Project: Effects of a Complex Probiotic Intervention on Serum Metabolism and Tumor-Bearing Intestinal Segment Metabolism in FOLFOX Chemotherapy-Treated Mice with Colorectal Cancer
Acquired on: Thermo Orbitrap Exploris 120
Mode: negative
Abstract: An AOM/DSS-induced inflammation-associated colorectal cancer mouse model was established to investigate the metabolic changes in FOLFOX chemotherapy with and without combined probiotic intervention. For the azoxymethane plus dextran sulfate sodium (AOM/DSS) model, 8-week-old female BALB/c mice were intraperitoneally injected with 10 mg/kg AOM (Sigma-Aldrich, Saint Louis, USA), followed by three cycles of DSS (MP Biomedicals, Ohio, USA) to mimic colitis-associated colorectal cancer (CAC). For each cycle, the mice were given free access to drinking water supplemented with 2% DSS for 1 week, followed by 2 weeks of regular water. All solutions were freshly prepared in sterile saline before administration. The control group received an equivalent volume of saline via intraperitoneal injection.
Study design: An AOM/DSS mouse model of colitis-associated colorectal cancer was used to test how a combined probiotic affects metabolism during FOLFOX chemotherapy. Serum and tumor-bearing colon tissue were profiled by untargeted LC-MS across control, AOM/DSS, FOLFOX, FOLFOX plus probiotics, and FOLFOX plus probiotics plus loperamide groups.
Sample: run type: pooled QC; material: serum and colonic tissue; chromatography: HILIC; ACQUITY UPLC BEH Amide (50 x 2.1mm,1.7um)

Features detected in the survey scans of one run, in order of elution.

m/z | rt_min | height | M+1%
238.858 | 3.11 | 3.2e4 | -
217.029 | 3.11 | 3.1e4 | -
161.944 | 3.11 | 2.9e4 | -
162.939 | 3.12 | 5.5e5 | -
591.807 | 3.12 | 4.6e4 | -
530.848 | 3.12 | 4.6e4 | -
164.938 | 3.12 | 4.4e4 | -
395.853 | 3.12 | 3.3e4 | -
612.794 | 3.12 | 3.1e4 | -
314.064 | 3.12 | 2.9e4 | -
532.790 | 3.12 | 2.5e4 | -
196.072 | 3.13 | 4.7e5 | -
474.882 | 3.13 | 6.6e4 | -
432.872 | 3.13 | 4.0e4 | -
628.824 | 3.13 | 3.3e4 | -
353.843 | 3.13 | 3.0e4 | -
575.834 | 3.13 | 2.9e4 | -
549.797 | 3.13 | 2.8e4 | -
451.820 | 3.13 | 2.6e4 | -
188.056 | 3.13 | 2.5e4 | -
514.817 | 3.13 | 2.4e4 | -
236.918 | 3.13 | 2.4e4 | -
105.989 | 3.13 | 2.4e4 | -
220.887 | 3.13 | 2.3e4 | -
376.905 | 3.15 | 5.9e4 | -
334.895 | 3.15 | 4.7e4 | -
278.928 | 3.15 | 4.2e4 | -
195.050 | 3.15 | 3.7e4 | -
318.863 | 3.15 | 3.1e4 | -
252.062 | 3.15 | 2.5e4 | -
495.267 | 3.15 | 2.5e4 | -
416.840 | 3.15 | 2.4e4 | -
325.088 | 3.16 | 4.7e4 | -
163.061 | 3.16 | 3.4e4 | -
88.040 | 3.17 | 3.7e5 | -
341.083 | 3.17 | 3.5e5 | 11
242.051 | 3.17 | 3.3e5 | 7
131.046 | 3.17 | 2.4e5 | -
173.056 | 3.17 | 2.3e5 | -
253.056 | 3.17 | 4.6e4 | -
413.167 | 3.17 | 3.1e4 | -
146.966 | 3.19 | 6.7e5 | -
229.082 | 3.19 | 8.1e4 | -
225.076 | 3.19 | 4.8e4 | -
213.113 | 3.20 | 5.1e4 | -
243.123 | 3.20 | 3.4e4 | -
458.908 | 3.20 | 3.1e4 | -
379.880 | 3.20 | 2.6e4 | -
556.885 | 3.20 | 2.2e4 | -
271.154 | 3.21 | 4.2e4 | -
199.097 | 3.23 | 1.5e5 | -
307.083 | 3.23 | 3.5e4 | -
324.072 | 3.24 | 1.2e5 | -
201.113 | 3.24 | 1.2e5 | -
360.931 | 3.24 | 3.8e4 | -
254.015 | 3.24 | 2.4e4 | -
442.934 | 3.25 | 3.1e4 | -
721.956 | 3.29 | 1.7e6 | -
402.998 | 3.29 | 7.5e5 | -
103.040 | 3.29 | 3.2e5 | -
373.009 | 3.30 | 1.6e6 | -
127.001 | 3.30 | 1.6e6 | -
171.027 | 3.30 | 1.1e6 | -
291.006 | 3.30 | 1.0e6 | -
485.001 | 3.30 | 8.2e5 | -
567.004 | 3.30 | 7.2e5 | -
463.010 | 3.30 | 4.4e5 | -
741.004 | 3.31 | 1.6e6 | -
537.014 | 3.31 | 1.6e6 | -
455.011 | 3.31 | 1.4e6 | -
649.007 | 3.31 | 8.4e5 | -
731.009 | 3.31 | 5.4e5 | -
690.988 | 3.31 | 4.8e5 | -
96.756 | 3.31 | 4.5e5 | -
76.256 | 3.31 | 3.9e5 | -
116.972 | 3.31 | 3.7e5 | -
820.959 | 3.31 | 3.7e5 | -
70.449 | 3.32 | 1.7e6 | -
756.539 | 3.32 | 1.7e6 | -
79.560 | 3.32 | 1.2e6 | -
106.783 | 3.32 | 9.8e5 | -
99.002 | 3.32 | 7.0e5 | -
88.671 | 3.32 | 6.2e5 | -
108.114 | 3.32 | 6.0e5 | -
103.558 | 3.32 | 5.8e5 | -
867.015 | 3.32 | 5.5e5 | -
483.043 | 3.32 | 5.4e5 | -
117.257 | 3.32 | 5.1e5 | -
97.783 | 3.32 | 5.0e5 | -
526.985 | 3.32 | 4.2e5 | -
124.001 | 3.32 | 4.0e5 | -
95.778 | 3.32 | 3.6e5 | -
1160.371 | 3.33 | 1.4e6 | -
100.334 | 3.33 | 1.2e6 | -
908.017 | 3.33 | 8.6e5 | -
109.445 | 3.33 | 8.1e5 | -
1152.385 | 3.33 | 7.8e5 | -
1141.359 | 3.33 | 7.7e5 | -
94.447 | 3.33 | 7.2e5 | -
82.003 | 3.33 | 6.6e5 | -
